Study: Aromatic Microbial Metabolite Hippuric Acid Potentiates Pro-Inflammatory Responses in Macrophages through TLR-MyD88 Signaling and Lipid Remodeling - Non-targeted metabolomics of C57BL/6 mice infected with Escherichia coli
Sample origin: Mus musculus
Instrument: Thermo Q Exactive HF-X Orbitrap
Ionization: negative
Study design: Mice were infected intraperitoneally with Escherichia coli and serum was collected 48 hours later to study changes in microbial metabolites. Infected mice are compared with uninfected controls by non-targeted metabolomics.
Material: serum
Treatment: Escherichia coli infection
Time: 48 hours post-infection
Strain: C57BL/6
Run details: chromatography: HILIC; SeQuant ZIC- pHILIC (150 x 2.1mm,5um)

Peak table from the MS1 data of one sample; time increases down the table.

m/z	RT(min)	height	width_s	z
91.0286	3.38	1.6e6	4	-
116.0798	3.38	1.9e5	34	-
103.0488	3.40	7.5e5	15	-
75.0101	3.40	4.8e5	11	-
319.0480	3.40	4.3e5	17	-
103.3453	3.40	2.7e5	11	-
158.0459	3.40	2.4e5	11	-
144.9755	3.40	1.7e5	16	-
200.0613	3.42	2.6e6	11	1
103.0429	3.42	7.0e5	17	-
247.0573	3.42	6.4e5	12	-
100.9856	3.42	3.4e5	13	-
103.0592	3.42	2.3e5	11	-
103.0039	3.42	2.1e5	13	-
198.9544	3.42	2.1e5	12	-
169.1236	3.42	1.9e5	6	-
154.0370	3.44	3.3e5	35	-
247.0632	3.44	2.2e5	10	-
339.2000	3.44	2.0e5	10	-
103.0472	3.46	3.3e5	11	-
290.0632	3.46	2.6e5	9	-
210.0443	3.48	2.5e6	15	-
169.0619	3.48	1.1e6	22	-
261.0440	3.48	6.3e5	12	-
122.9757	3.48	2.3e5	12	-
281.0992	3.49	4.7e5	11	-
173.0455	3.49	3.0e5	25	-
316.1210	3.49	2.3e5	10	-
139.0229	3.51	2.9e5	6	-
273.0764	3.53	2.8e5	7	-
126.9050	3.55	1.7e6	12	-
89.0085	3.55	1.1e6	9	-
172.1425	3.55	2.8e5	35	-
165.0558	3.55	2.4e5	10	-
89.0175	3.57	2.3e6	13	-
88.7803	3.57	1.2e6	18	-
89.2695	3.57	1.2e6	18	-
71.0138	3.57	1.1e6	16	-
236.0050	3.57	5.2e5	15	-
213.1862	3.57	2.8e5	11	-
143.0349	3.57	2.3e5	9	-
866.5563	3.61	2.8e5	9	-
179.0561	3.62	6.9e5	8	-
115.0207	3.64	7.4e5	17	-
160.0615	3.66	3.4e6	13	-
196.0285	3.66	1.3e6	12	-
270.9756	3.66	3.0e5	15	-
288.9862	3.66	2.9e5	10	-
133.0313	3.66	2.0e5	19	-
263.0232	3.68	2.2e6	10	1
147.0662	3.70	2.7e6	15	-
137.0356	3.70	7.1e5	15	-
258.0791	3.70	3.5e5	12	-
178.0180	3.70	2.9e5	7	-
275.0885	3.70	2.4e5	7	-
213.1861	3.72	3.3e5	13	-
113.0608	3.72	2.4e5	9	-
245.0838	3.74	4.5e5	16	-
287.1249	3.74	2.2e5	11	-
91.0287	3.76	3.5e6	13	-
172.9579	3.76	2.1e5	24	-
585.3610	3.76	1.9e5	9	-
145.0506	3.76	1.8e5	25	-
133.0506	3.76	1.8e5	12	-
91.0220	3.77	2.5e6	31	-
135.0451	3.77	5.4e5	13	-
163.0401	3.77	4.2e5	11	-
174.0770	3.77	2.7e5	11	-
172.0980	3.77	1.9e5	27	-
278.0719	3.77	1.9e5	8	-
203.0327	3.77	1.7e5	9	-
119.0349	3.79	2.9e6	7	-
130.0509	3.79	2.5e6	13	1
197.0316	3.79	2.5e6	7	-
279.0683	3.79	6.1e5	9	-
846.5887	3.79	4.0e5	18	-
134.0373	3.79	2.6e5	8	-
258.9211	3.79	2.4e5	16	-
73.0295	3.81	1.9e6	10	-
87.0452	3.81	1.8e6	35	-
307.0243	3.81	2.3e5	11	-
243.0809	3.81	1.8e5	10	-
103.0315	3.81	1.8e5	20	-
221.0124	3.83	5.8e5	6	-
149.0454	3.85	1.9e6	5	-
197.0317	3.87	3.2e6	9	1
76.9701	3.87	8.5e5	33	-
238.1279	3.87	4.4e5	20	-
100.9856	3.87	2.7e5	36	-
215.1289	3.87	1.8e5	9	-
91.0220	3.89	2.7e6	8	-
210.0442	3.89	4.1e5	16	-
239.0440	3.89	1.7e5	14	-
112.9856	3.91	3.1e6	21	1
192.0337	3.91	4.3e5	15	-
103.0422	3.91	3.7e5	11	-
231.0684	3.91	2.3e5	17	-
202.0722	3.91	2.2e5	24	-
103.0380	3.92	3.5e5	20	-
216.0563	3.94	2.5e5	17	-
89.0315	3.96	7.6e5	8	-
89.0396	3.96	2.8e5	20	-
235.0748	3.96	2.2e5	5	-
143.1077	3.98	2.7e6	51	-
138.0196	3.98	2.6e6	5	-
169.0176	3.98	4.2e5	8	-
247.0632	3.98	3.7e5	14	-
199.0378	3.98	2.4e5	14	-
156.0666	3.98	1.7e5	26	-
363.1109	4.00	2.6e5	11	-
135.9451	4.00	2.3e5	36	-
219.1068	4.00	1.9e5	18	-
217.0526	4.02	1.0e6	16	-
298.0781	4.02	4.0e5	29	-
103.0425	4.02	2.7e5	6	-
244.9083	4.02	1.9e5	154	-
87.0452	4.04	1.7e6	10	-
129.0193	4.04	1.7e6	35	-
235.0749	4.04	6.8e5	10	-
363.1664	4.04	5.3e5	17	1
332.1037	4.04	5.2e5	12	-
221.0125	4.04	4.8e5	7	-
173.0932	4.04	3.7e5	19	-
172.9914	4.04	3.6e5	27	-
235.0915	4.04	2.8e5	17	-
339.2000	4.04	2.5e5	37	-
279.1637	4.04	1.6e5	24	-
446.1707	4.06	7.0e5	17	-
479.1580	4.06	4.9e5	10	1
217.0718	4.06	3.7e5	13	-
162.0601	4.06	3.1e5	16	-
319.0648	4.06	2.0e5	16	-
347.1156	4.06	1.9e5	15	-
335.0079	4.06	1.8e5	10	-
143.1077	4.07	3.0e6	7	-
138.0196	4.07	2.7e6	10	-
116.0353	4.07	1.9e6	6	-
471.1725	4.07	1.7e6	12	1
223.0396	4.07	6.7e5	12	-
122.9757	4.07	4.4e5	48	-
372.1449	4.07	2.3e5	12	-
194.9059	4.07	1.9e5	22	-
86.0248	4.09	2.1e6	9	-
333.1002	4.09	2.1e6	13	1
397.1467	4.09	1.7e6	11	1
396.1513	4.09	6.5e5	11	-
113.0244	4.09	4.9e5	17	-
493.1545	4.09	4.7e5	12	1
417.0338	4.09	4.1e5	12	-
210.0441	4.09	3.2e5	8	-
111.0451	4.09	3.0e5	13	-
161.0648	4.11	9.6e5	15	1
118.0509	4.11	3.5e5	18	-
322.1257	4.11	3.0e5	13	-
134.0472	4.11	2.6e5	20	-
257.0644	4.11	2.6e5	18	-
175.0612	4.11	1.7e5	17	-
539.2507	4.13	5.7e5	19	1
297.1531	4.13	2.1e5	115	-
235.0541	4.13	2.0e5	11	-
328.2365	4.13	2.0e5	38	-
435.0442	4.13	1.8e5	21	-
418.1336	4.13	1.6e5	11	-
115.0764	4.15	2.3e6	65	-
235.0880	4.15	6.8e5	16	-
265.1481	4.15	4.6e5	119	-
323.1211	4.15	3.8e5	13	-
224.0525	4.15	3.7e5	26	-
465.3046	4.15	2.7e5	7	-
143.1077	4.17	2.7e6	4	-
91.0220	4.17	2.4e6	13	-
84.0091	4.17	1.5e6	9	-
91.0400	4.17	1.2e6	4	-
409.0478	4.17	1.9e5	21	-
152.0023	4.19	3.2e6	8	1
139.0512	4.19	3.4e5	15	-
319.2280	4.21	2.7e5	36	-
140.9863	4.21	2.4e5	21	-
138.0196	4.22	2.8e6	4	-
249.0076	4.22	2.3e6	16	1
254.2207	4.22	3.8e5	16	1
210.0442	4.22	2.7e5	19	-
119.0425	4.22	2.0e5	18	-
301.2174	4.22	1.8e5	40	-
350.1094	4.22	1.7e5	19	-
112.9856	4.26	3.4e6	11	-
192.0263	4.26	2.3e5	28	-
171.0326	4.26	2.1e5	18	-
241.1811	4.26	1.9e5	13	-
146.0459	4.28	4.3e5	18	-
144.1111	4.28	2.7e5	187	-
239.0926	4.28	2.2e5	18	-
89.0316	4.30	3.6e5	9	-
191.0198	4.32	2.0e6	29	-
866.5576	4.32	2.5e5	16	1
121.0294	4.34	2.1e6	8	-
84.0091	4.34	1.6e6	8	-
74.0248	4.34	7.6e5	19	-
159.0299	4.34	3.2e5	20	-
279.1087	4.34	1.8e5	35	-
138.0196	4.36	2.8e6	8	-
157.1234	4.36	2.7e6	12	-
91.0221	4.36	2.5e6	13	-
135.0662	4.36	2.2e6	6	-
192.0337	4.36	2.1e6	20	-
188.0613	4.36	3.2e5	18	-
820.5731	4.36	2.5e5	19	-
847.5924	4.36	2.1e5	13	-
696.4328	4.36	1.9e5	15	-
842.5568	4.36	1.8e5	15	-
189.0577	4.37	1.6e6	17	1
96.9774	4.37	5.0e5	74	-
187.0071	4.37	4.1e5	46	-
117.0557	4.37	3.8e5	57	-
76.9701	4.39	8.7e5	9	-
89.0179	4.41	5.0e5	7	-
72.9931	4.41	3.5e5	14	-
89.0175	4.43	4.1e5	19	-
89.0307	4.43	3.9e5	9	-
71.0138	4.45	8.7e5	21	-
161.0649	4.45	2.2e5	15	-
147.0299	4.45	1.7e5	24	-
230.1148	4.47	3.2e5	65	-
85.0295	4.49	1.1e6	22	-
524.2787	4.49	2.5e5	21	1
235.0396	4.49	2.5e5	18	-
146.0247	4.49	2.0e5	39	-
141.0113	4.49	1.7e5	47	-
112.9856	4.51	3.1e6	14	-
157.1234	4.51	2.8e6	12	-
91.0221	4.51	2.6e6	18	-
122.0328	4.51	1.9e5	132	-
89.0309	4.52	4.2e5	5	-
233.0840	4.52	2.9e5	20	-
500.2790	4.52	2.4e5	23	1
239.0402	4.54	5.5e5	18	-
197.0316	4.54	4.4e5	7	-
476.2788	4.54	2.0e5	15	-
129.0193	4.56	2.2e6	20	-
237.0916	4.58	1.5e6	19	1
159.0775	4.58	2.3e5	16	-
628.3270	4.58	2.3e5	18	1
191.0198	4.60	3.3e6	18	1
85.0295	4.60	1.1e6	17	-
204.0877	4.60	2.8e5	37	-
79.9574	4.60	1.9e5	5	-
279.1258	4.60	1.7e5	12	-
121.0295	4.62	2.3e6	15	-
115.0764	4.62	2.2e6	33	-
101.0608	4.62	1.8e6	11	-
171.1391	4.62	1.7e6	30	-
84.0091	4.62	1.4e6	14	-
197.0317	4.62	4.0e5	6	-
89.0321	4.62	4.0e5	5	-
582.3428	4.62	2.6e5	19	1
585.3612	4.62	2.0e5	20	-
604.3266	4.62	1.7e5	18	1
116.0353	4.64	3.0e6	7	-
138.0196	4.64	2.8e6	17	-
155.0098	4.64	2.0e6	11	1
89.0253	4.64	1.9e6	7	1
89.0261	4.64	8.9e5	14	1
294.9935	4.64	3.8e5	48	-
494.3258	4.64	2.0e5	16	-
410.2397	4.64	1.7e5	15	-
164.0578	4.66	5.4e5	15	-
89.0310	4.66	3.4e5	7	-
126.9871	4.69	1.3e6	6	-
144.0302	4.69	1.0e6	7	-
121.0294	4.71	2.1e6	6	-
79.9574	4.71	4.9e5	7	-
103.0149	4.73	2.2e6	3	-
89.0315	4.73	3.3e5	6	-
124.9883	4.75	3.5e5	10	-
134.0490	4.77	5.3e5	17	-
276.0160	4.77	2.0e5	23	-
166.0510	4.77	1.9e5	17	-
144.0302	4.79	2.7e6	6	-
272.9723	4.79	3.8e5	16	-
150.0172	4.79	3.1e5	34	-
264.1606	4.79	2.0e5	118	-
121.0295	4.81	2.2e6	16	-
89.0258	4.81	7.8e5	12	-
369.0611	4.81	4.9e5	18	1
298.9567	4.81	3.4e5	17	-
317.0181	4.81	2.5e5	23	-
361.0812	4.81	1.8e5	18	-
243.0623	4.82	4.3e5	18	-
90.0277	4.84	2.6e6	10	-
157.1233	4.84	2.5e6	8	-
76.9701	4.84	9.1e5	25	-
194.0459	4.84	1.8e5	25	-
143.1077	4.86	2.6e6	11	-
336.0795	4.86	5.4e5	24	1
125.9907	4.86	4.3e5	23	-
287.0557	4.86	3.2e5	23	-
371.0768	4.86	3.2e5	16	-
245.0780	4.88	9.2e5	19	1
324.9532	4.88	2.8e5	16	-
82.0298	4.88	2.0e5	28	-
68.9957	4.88	1.8e5	110	-
130.9311	4.88	1.7e5	30	-
138.0196	4.90	2.8e6	16	-
157.1234	4.90	2.6e6	4	-
101.0608	4.90	1.7e6	10	-
301.0567	4.90	2.0e5	25	-
243.1239	4.90	1.8e5	29	-
191.0198	4.92	2.4e6	19	-
116.9285	4.92	9.6e5	26	-
79.9574	4.92	8.5e5	13	-
121.0255	4.92	5.2e5	16	-
134.0490	4.92	4.6e5	4	-
339.1233	4.92	2.7e5	35	-
173.0820	4.92	2.4e5	41	-
160.0616	4.94	1.6e6	38	-
126.0196	4.94	1.5e6	24	-
106.9808	4.94	4.7e5	20	-
146.0458	4.96	2.3e6	6	-
76.9700	4.96	8.6e5	11	-
135.9709	4.96	5.3e5	123	-
96.9774	4.96	4.7e5	11	-
124.9942	4.96	4.5e5	11	-
299.0080	4.96	2.9e5	18	-
249.0076	4.97	3.5e6	19	1
104.0119	4.97	3.3e5	13	-
145.0336	4.97	1.9e5	24	-
157.1234	4.99	2.5e6	6	-
171.1391	4.99	1.6e6	7	-
110.0360	4.99	6.8e5	18	-
322.0716	4.99	3.2e5	21	-
164.0717	5.01	1.1e6	6	-
158.1267	5.05	2.7e5	152	-
143.1078	5.07	2.6e6	6	-
87.0452	5.09	2.0e6	8	1
85.0296	5.09	8.8e5	11	-
157.1234	5.11	2.7e6	41	-
73.0295	5.11	1.0e6	28	-
374.0779	5.11	2.4e5	27	-
147.0299	5.11	2.1e5	32	-
123.9020	5.12	1.9e5	109	-
144.0303	5.14	2.3e6	6	-
101.0608	5.14	1.7e6	10	-
193.0718	5.14	6.7e5	19	-
174.0990	5.16	1.6e6	6	-
187.0725	5.18	2.0e6	5	-
84.0091	5.18	1.6e6	18	-
87.0452	5.22	2.1e6	8	-
98.0247	5.22	3.0e5	43	-
112.9856	5.24	2.9e6	7	-
143.1077	5.24	2.7e6	36	-
91.0221	5.24	2.5e6	14	-
171.1391	5.24	1.8e6	37	-
131.0349	5.26	6.3e5	28	-
179.0562	5.27	2.0e5	33	-
372.9711	5.27	1.8e5	39	-
138.0197	5.29	3.1e6	20	-
87.0452	5.29	2.2e6	5	-
101.0608	5.29	1.8e6	11	-
85.0295	5.29	9.7e5	7	-
147.0451	5.31	6.2e5	8	1
121.0295	5.33	2.3e6	29	-
181.0368	5.33	6.1e5	26	-
173.0568	5.33	5.1e5	41	-
173.0955	5.33	4.4e5	8	-
217.0831	5.33	3.8e5	37	-
201.1133	5.33	2.0e5	61	-
152.0829	5.33	1.8e5	38	-
238.1086	5.33	1.7e5	149	-
87.0452	5.35	2.1e6	33	-
129.0193	5.35	1.7e6	29	-
116.0353	5.35	1.4e6	14	-
85.0295	5.35	9.7e5	7	-
164.0685	5.35	2.1e5	15	-
191.0198	5.37	1.7e6	17	-
164.0677	5.37	2.0e5	14	-
73.0295	5.39	1.1e6	18	-
173.0956	5.39	6.0e5	12	-
189.0405	5.41	3.2e6	28	1
115.0764	5.41	2.2e6	30	-
76.9701	5.41	9.3e5	45	-
154.0622	5.41	3.0e5	35	-
307.0844	5.41	2.7e5	14	-
110.0723	5.41	2.7e5	37	-
138.0197	5.43	3.3e6	26	-
147.0451	5.43	7.4e5	9	-
170.9969	5.43	7.2e5	56	-
231.0988	5.43	6.8e5	38	-
194.9059	5.43	1.8e5	50	-
112.9856	5.44	2.5e6	10	-
84.0091	5.44	1.5e6	14	-
250.0682	5.44	3.7e5	18	-
156.0754	5.44	1.9e5	15	-
375.1524	5.46	2.6e5	18	-
147.0298	5.48	2.1e5	18	-
85.0295	5.50	9.4e5	14	1
116.0353	5.52	1.2e6	5	-
169.0983	5.52	7.9e5	114	-
147.0452	5.52	4.6e5	7	1
313.0714	5.52	2.7e5	24	-
127.0513	5.52	2.7e5	43	-
